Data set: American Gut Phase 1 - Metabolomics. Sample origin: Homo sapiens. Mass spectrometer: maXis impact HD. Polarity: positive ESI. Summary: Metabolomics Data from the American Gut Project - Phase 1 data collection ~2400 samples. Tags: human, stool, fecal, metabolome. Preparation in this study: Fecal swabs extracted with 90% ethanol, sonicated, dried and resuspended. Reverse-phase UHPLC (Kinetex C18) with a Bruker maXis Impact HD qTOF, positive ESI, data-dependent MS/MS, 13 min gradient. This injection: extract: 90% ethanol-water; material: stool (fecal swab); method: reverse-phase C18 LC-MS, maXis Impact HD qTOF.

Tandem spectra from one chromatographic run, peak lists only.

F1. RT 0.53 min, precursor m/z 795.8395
strong (>30%): 165.0556 182.0809
medium (5-30%): 136.0753 166.0582 183.0805 795.8415
weak (<5%): 119.0476 123.0464 148.0487 167.0584 198.0286 210.0200 233.0577 243.0624 244.0498 275.0483 360.9675 381.0649 383.1603 441.1587 469.1736 533.5783 548.1035 597.4601 621.8116 622.0268 664.4083

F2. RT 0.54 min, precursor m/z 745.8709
strong (>30%): 132.1011
medium (5-30%): 86.0961 133.1033 233.0547 360.9680 745.8717
weak (<5%): 361.9659 614.7717 632.7950

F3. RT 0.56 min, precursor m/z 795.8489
strong (>30%): 182.0808
medium (5-30%): 136.0746 165.0531 183.0852 360.9663
weak (<5%): 119.0487 123.0437 137.0799 147.0444 166.0585 233.0565 795.8553

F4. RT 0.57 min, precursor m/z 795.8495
strong (>30%): 165.0542 182.0809
medium (5-30%): 123.0428 136.0754 147.0429 183.0830 360.9684
weak (<5%): 119.0502 166.0566 184.0869 233.0558 795.8531

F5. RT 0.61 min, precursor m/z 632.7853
strong (>30%): 233.0560 360.9681
medium (5-30%): 192.0530 234.0616 361.9698 487.8718 614.7737 632.7855
weak (<5%): 189.0646 219.0411 318.9603 615.7758

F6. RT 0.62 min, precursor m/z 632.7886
strong (>30%): 233.0553 360.9676
medium (5-30%): 192.0539 234.0578 318.9572 361.9714 487.8711 614.7759 632.7859
weak (<5%): 148.0391 189.0663 219.0387 362.9758 615.7816

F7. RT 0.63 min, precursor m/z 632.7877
strong (>30%): 233.0557 360.9672
medium (5-30%): 192.0526 234.0595 318.9573 361.9708 487.8730 614.7767 632.7902
weak (<5%): 187.0502 189.0647

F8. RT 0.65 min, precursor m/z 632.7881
strong (>30%): 233.0556 360.9677
medium (5-30%): 192.0522 234.0588 318.9578 361.9708 487.8688 614.7770 632.7848
weak (<5%): 189.0651 219.0389 314.9612 615.7714

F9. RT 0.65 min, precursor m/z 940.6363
strong (>30%): 314.9643 360.9737 633.7491
medium (5-30%): 148.0406 182.0779 190.0736 233.0575 263.0334 275.0145 315.1385 317.9631 318.9621 431.3975 442.8759 480.8067 487.8750 500.8503 516.8569 568.0627 626.7359 634.0994 634.2476 634.2882 634.7365 635.2514 636.7593 644.7510 807.7769

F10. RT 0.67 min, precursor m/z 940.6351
strong (>30%): 314.9620 360.9700 633.7476 634.2552
medium (5-30%): 189.0631 192.0553 200.8177 220.1273 245.0650 315.9583 318.9557 342.9621 358.9504 360.9175 442.8789 468.8589 475.1698 486.8548 487.8802 540.8277 626.7334 634.6887 634.7474 635.7289 636.7633
weak (<5%): 326.1785 327.1444 636.6965

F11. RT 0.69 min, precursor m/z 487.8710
strong (>30%): 233.0561 235.0714
medium (5-30%): 97.0647 147.0523 192.0557 193.0591 194.0446 195.0684 195.1126 234.8094 234.9904 235.0411 235.7507 236.0734 271.1536 277.9526 314.9669 340.1209 341.1450 358.1584 358.1965 360.9778 361.9250 362.2160 388.9142 432.9541

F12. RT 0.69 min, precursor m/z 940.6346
strong (>30%): 314.9637 633.7523
medium (5-30%): 189.0626 317.9449 318.9565 342.9613 360.9653 487.8880 626.7374 634.2510 634.7631 644.7531
weak (<5%): 168.0629 187.0523 188.0562 192.0457 220.1143 236.1808 263.0444 286.9679 326.1807 484.8223 500.1564 516.8467 608.7324 635.2617 635.7505 670.7351

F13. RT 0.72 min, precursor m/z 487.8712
strong (>30%): 235.0714 360.9689
medium (5-30%): 127.0378 166.0526 173.1233 193.0561 194.0548 202.8701 233.0705 236.0234 236.0678 314.9896 340.1425 357.2539 360.1272 361.1447 362.0097 429.1314 435.8962 485.5840

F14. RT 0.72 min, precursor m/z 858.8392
strong (>30%): 245.0694
medium (5-30%): 126.0112 198.0330 227.0588 242.1132 246.0734 247.0663
weak (<5%): 99.0426 170.0454 247.1268 360.9641

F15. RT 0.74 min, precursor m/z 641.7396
strong (>30%): 192.0560 233.0567 360.9707
medium (5-30%): 148.0573 187.0519 189.0656 205.0594 234.0697 245.0015 263.0096 300.1254 361.9609 365.9446 382.8666 387.8965 388.9174 414.8905 432.9111 452.3594 474.8551 511.4528 514.8303 559.8188 560.8134 564.8116 577.7513 578.2828 578.7903

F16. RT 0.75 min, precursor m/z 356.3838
strong (>30%): 353.8806
medium (5-30%): 166.8661 314.9606 344.8810 354.3777
weak (<5%): 131.0381 150.0287 165.9929 183.0791 186.0140 187.0485 198.9541 202.1155 205.0198 205.9676 225.0172 226.9777 241.1605 249.9164 271.9379 305.0914 318.0450 330.9392 338.1848 340.2178 345.3611 354.2190 356.3839

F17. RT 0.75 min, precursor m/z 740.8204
strong (>30%): 233.0557 360.9690
medium (5-30%): 86.0952 132.1001 314.9601 318.9602 361.9727 614.7756 632.7822 644.7592
weak (<5%): 133.1069 188.0608 189.0653 192.0503 194.0622 234.0535 345.0068 437.0065 487.8544 608.7460 615.7798 622.0342 633.8153 636.7632 670.7386 716.7314

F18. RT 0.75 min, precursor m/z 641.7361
strong (>30%): 233.0558 360.9704 578.2792
medium (5-30%): 180.9916 187.0495 188.0568 192.0567 193.0560 205.0617 219.0383 244.9984 248.0345 271.9453 318.9545 328.8881 340.9352 345.9427 358.9510 433.9005 442.8789 451.3835 464.6613 486.8613 559.7990 560.8038 578.8045 637.7742 638.7600

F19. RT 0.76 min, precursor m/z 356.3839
strong (>30%): 166.8697 344.8777 353.8822 354.3823
medium (5-30%): 146.0737 155.0392 178.0470 184.9996 187.0508 189.0687 192.9876 235.9913 236.9083 272.9455 272.9910 280.9185 314.9610 352.9482
weak (<5%): 130.0315 156.0452 156.9933 157.0463 205.9664 216.9482 245.9592 282.9738 291.0717 330.9155

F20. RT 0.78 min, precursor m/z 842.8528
strong (>30%): 360.9679 636.7596
medium (5-30%): 96.0096 99.0431 113.0353 117.0534 222.0916 226.1661 229.0753 230.1165 232.0836 233.0540 233.1063 233.1527 332.9835 360.9320 361.9717 487.8629 614.7791 615.7787 632.7861 635.7155
weak (<5%): 114.0257 193.0539 225.0752 226.1153 231.0757 416.8980

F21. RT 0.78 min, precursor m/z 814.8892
strong (>30%): 201.1233 206.1002
medium (5-30%): 102.0519 152.0692 158.1127 160.0902 187.0715 188.0893 189.0913 199.0539 199.1061 200.1599 201.0381 202.1255 203.1420 204.0704 204.1211 217.0452 233.0404 234.0505 287.9307 291.0597 360.9688 500.8788 556.0309 614.7756 636.7671 814.8900

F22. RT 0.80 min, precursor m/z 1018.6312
strong (>30%): 233.0600 277.9550 360.9678
medium (5-30%): 192.0561 234.0598 278.9562 311.1281 314.9641 318.9551 361.9705 386.8418 404.8596 405.8589 487.8709 614.7795 634.2535
weak (<5%): 160.0491 174.0423 360.8810 386.1586 393.2994 409.1952 422.1811 442.8702 473.8493 596.4401 632.7825 639.7703

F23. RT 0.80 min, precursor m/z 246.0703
strong (>30%): 126.0117
medium (5-30%): 88.0372 127.0131 128.0089 144.0222 198.0305 227.0600 246.0709
weak (<5%): 145.0353 156.0219 195.0338

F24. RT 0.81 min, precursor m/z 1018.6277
strong (>30%): 233.0562 277.9547 360.9677
medium (5-30%): 234.0585 278.9569 361.9675 404.8574 487.8746 614.7780 632.7914
weak (<5%): 134.0518 152.0564 168.0176 192.0559 201.1259 279.9472 311.9211 403.8546 406.1484 407.1028 407.1791 468.8511 544.8246 556.9211 633.7693 634.2499 783.1087 891.7021

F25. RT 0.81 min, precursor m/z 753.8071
strong (>30%): 140.0327 233.0547 360.9646
medium (5-30%): 137.0476 141.0380 188.0575 213.0062 306.9974 318.9571 361.9127 361.9724 559.7952 587.8001 614.7783 632.7932 633.7440 634.2535 636.7507 637.7731 644.7598
weak (<5%): 162.9651 189.0679 192.0499 246.1357 247.8647 313.9460 378.9597 441.8669

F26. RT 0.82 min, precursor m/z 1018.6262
strong (>30%): 277.9541 360.9684
medium (5-30%): 192.0527 233.0567 234.0591 278.9531 361.9637 404.8590 487.8683 614.7778 615.7729 632.7980
weak (<5%): 277.2103 278.1104 279.9626 323.1281 386.7520 405.8629 409.1957 523.8333 633.7610 634.2557 891.7195

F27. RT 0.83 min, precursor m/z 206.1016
strong (>30%): 188.0902 206.0998
medium (5-30%): 101.0274 106.0843 146.0506 146.0822 148.0872 170.0863 187.1136
weak (<5%): 102.0261

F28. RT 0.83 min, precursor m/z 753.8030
strong (>30%): 140.0331 233.0543 360.9666 636.7506
medium (5-30%): 140.1063 190.9723 192.0565 193.0562 248.9165 275.8694 312.0888 313.8809 318.9560 319.9516 360.9185 361.9753 362.9587 371.9043 487.8655 542.7925 578.2606 578.2974 614.7827 622.0331 632.7797 637.7605 641.6469 652.7195

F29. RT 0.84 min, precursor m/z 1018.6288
strong (>30%): 233.0553 277.9540 360.9666
medium (5-30%): 278.9593 361.9696 404.8608 614.7651 632.7873
weak (<5%): 149.8858 192.0460 193.0578 234.0603 234.0731 277.9137 284.2935 314.9532 386.8450 403.8525 487.8735 633.7382

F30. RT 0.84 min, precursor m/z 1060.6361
strong (>30%): 319.9656 360.9676
medium (5-30%): 192.0540 219.0421 233.0571 234.0492 238.1462 240.1452 277.9590 307.9276 318.9593 320.0175 361.9745 444.1227 446.8775 480.3111 614.6003 614.7725 632.7805 633.7476 757.2929 941.1274
weak (<5%): 242.1139 317.9590 343.9682 362.9794 387.0840 609.7492

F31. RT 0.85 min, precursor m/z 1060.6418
strong (>30%): 360.9646
medium (5-30%): 109.9260 138.0539 188.0574 192.0535 193.0500 211.0481 233.0594 235.0727 255.0023 277.9558 288.8315 318.9533 319.9583 361.9709 362.9681 447.0502 449.1798 451.3686 465.8343 487.8764 578.2693 614.6177 614.7770 631.6978 632.7651 641.9120 644.3601

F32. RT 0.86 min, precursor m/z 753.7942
strong (>30%): 140.0339 360.9682
medium (5-30%): 141.0319 144.0139 189.0659 191.9764 203.9315 215.1335 233.0147 233.0577 276.9825 289.9377 313.9666 318.9632 342.9652 361.9612 362.9857 371.4328 377.9564 388.9037 431.9030 587.8033 614.7729 622.0197 632.7850 636.7598 637.7689 645.7307

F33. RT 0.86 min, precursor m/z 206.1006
strong (>30%): 188.0912 206.1001
medium (5-30%): 88.0792 106.0867 170.0792
weak (<5%): 106.0620 142.0873 159.9442 162.1030 163.9402 175.0616 186.9689 188.0650

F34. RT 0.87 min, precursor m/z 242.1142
strong (>30%): 166.0983 212.1028 242.1135
medium (5-30%): 126.0118 135.0658 144.0246 151.0845 183.1720 195.0355 199.0789 225.1035 240.0820
weak (<5%): 155.9751 173.0091 196.1045 198.0311 213.1090 214.1247

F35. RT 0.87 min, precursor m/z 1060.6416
strong (>30%): 233.0565 360.9684
medium (5-30%): 193.0616 277.9505 319.9568 361.9672 362.9743 614.7740 632.8013 1017.1761
weak (<5%): 124.1143 189.0631 192.0456 272.9537 286.9641 320.9677 430.1760 432.9077 441.8694 447.1958 453.1433 480.8408 511.8470 558.8233 634.2528 641.9639 655.8112 1023.8088

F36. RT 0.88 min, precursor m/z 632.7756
strong (>30%): 233.0558 360.9677
medium (5-30%): 192.0522 234.0590 318.9572 361.9706 487.8724 614.7755 632.7844
weak (<5%): 314.9637

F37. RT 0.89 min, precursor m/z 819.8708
strong (>30%): 206.1029
medium (5-30%): 188.0917 203.1372 204.0941 208.1065 360.9688 374.9808 528.8804 632.7939 803.8824
weak (<5%): 157.1314 159.1153 169.0480 189.0970 204.1244 205.1306 207.1021 208.0672 227.0732 233.0536 273.9378 319.2021 357.9516 442.9138 504.8552 573.9286 602.9077 626.7645

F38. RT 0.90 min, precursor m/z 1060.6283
strong (>30%): 233.0557 360.9671 632.7881
medium (5-30%): 193.0607 247.1261 277.9528 319.9587 361.9685 362.9744 402.1772 433.8806 445.1889 614.7714
weak (<5%): 299.1069 314.9718 442.8454 443.2089 447.8783 450.2216 459.1165 487.8348 487.8687 497.7784 633.7973 644.7405 670.3237 754.6375 934.7323

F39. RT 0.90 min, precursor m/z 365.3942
strong (>30%): 166.8652 353.8832
medium (5-30%): 125.0685 143.9340 167.0730 172.1420 174.0417 176.0968 177.0148 184.0412 198.9437 204.0821 204.9873 205.9733 214.9202 216.9615 232.0425 241.1252 246.9973 289.9226 311.9022 314.9592 316.9400 317.9486 331.3443 340.9421 344.8642 358.9536

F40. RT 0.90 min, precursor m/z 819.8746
strong (>30%): 188.0896 206.1034
medium (5-30%): 189.0943 192.0592 203.1413 204.1231 207.1095 278.1154 360.9619 403.0050 449.0141 500.8806 528.8697 557.9229 636.7543 652.9689 779.8807 803.8755 804.8953
weak (<5%): 88.0744 368.8568 372.9620 384.8452 435.0087 591.9365 602.9840 656.7960 670.8015

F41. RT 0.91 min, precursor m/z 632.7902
strong (>30%): 233.0554 360.9679
medium (5-30%): 192.0521 234.0584 318.9573 361.9709 487.8719 614.7751 632.7877
weak (<5%): 189.0640 314.9610 615.7802

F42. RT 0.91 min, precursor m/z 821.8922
strong (>30%): 188.0929 206.1020
medium (5-30%): 207.1000 374.9867 575.9200 603.9226 636.7666 803.8737 821.8904
weak (<5%): 130.0531 158.1178 189.0930 210.0686 210.0994 313.9649 315.9638 319.9374 360.9718 362.9763 437.0113 442.8598 449.0181 500.8979 526.0580 528.8743 602.9310 785.8680 804.8813

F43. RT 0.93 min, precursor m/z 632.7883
strong (>30%): 233.0557 360.9675
medium (5-30%): 192.0524 361.9709 487.8703 614.7749 632.7874
weak (<5%): 189.0656 234.0590 314.9628 318.9576 615.7808

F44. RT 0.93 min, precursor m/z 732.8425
strong (>30%): 360.9666
medium (5-30%): 118.0839 148.0448 173.0813 187.0514 188.0574 201.9661 206.1023 233.0541 234.0583 248.9304 286.9760 314.9617 342.9561 361.9666 362.9782 385.9014 431.8978 459.8880 468.8500 469.8667 487.8737 586.7568 614.7747 632.7759 633.7438 644.7526 683.7337

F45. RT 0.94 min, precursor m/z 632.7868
strong (>30%): 233.0556 360.9678
medium (5-30%): 192.0528 234.0596 361.9707 487.8715 614.7775 632.7875
weak (<5%): 314.9623 318.9574

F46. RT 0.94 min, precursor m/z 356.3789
strong (>30%): 166.8674 344.8760 353.8816
medium (5-30%): 109.1023 149.0219 150.0296 155.0403 156.0463 158.0462 170.8629 187.0515 195.9794 202.0106 205.0252 206.0240 214.1082 217.9856 223.0711 233.0585 244.9588 267.9272 278.9293 280.9152 289.9246 310.1591 314.9619 322.8887 345.3816

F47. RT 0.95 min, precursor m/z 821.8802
strong (>30%): 206.1013 803.8788
medium (5-30%): 88.0598 117.0515 188.0889 207.1019 208.0993 301.9344 307.0983 360.9697 374.9802 375.9654 449.0191 451.8165 459.8337 528.8677 542.8815 560.8749 602.9063 636.7581 639.7599 640.7948 652.9525 656.7800 747.8410 779.8818 804.8833 821.8870

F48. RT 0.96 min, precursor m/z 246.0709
strong (>30%): 126.0118
medium (5-30%): 88.0401 127.0113 128.0067 144.0221 198.0305 227.0601
weak (<5%): 113.9966 125.0016 228.0587 229.0539 246.0684

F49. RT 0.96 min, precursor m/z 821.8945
strong (>30%): 188.0888 206.1028
medium (5-30%): 134.0456 170.0801 207.1104 212.1024 233.0514 280.1063 284.9339 301.9303 325.9238 352.9758 357.9647 360.9623 374.9507 396.8354 431.0113 441.8460 500.8702 528.8668 542.8103 560.9067 602.9057 626.7894 636.7554 637.7620 803.8929 821.8906

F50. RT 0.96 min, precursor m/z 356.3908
strong (>30%): 166.8674 344.8791 353.8812
medium (5-30%): 113.0191 121.0721 135.9717 155.0410 156.0460 157.0562 163.0044 166.8408 174.9754 189.0664 205.0187 205.9673 207.9024 226.0854 229.9107 231.0405 267.9189 289.9156 304.1829 314.9564 339.1915 340.9339 346.8658 352.9416 354.3810

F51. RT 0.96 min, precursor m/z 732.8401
strong (>30%): 233.0596 360.9681 361.9691 614.7720
medium (5-30%): 118.0878 120.0616 213.9054 234.0555 271.7102 280.9818 314.9594 318.9626 359.9737 367.8755 369.9055 387.9035 431.8877 460.8945 486.8800 487.8750 604.7910 619.1365 624.6918 627.7998 632.7891 636.7198 673.7196 730.7350
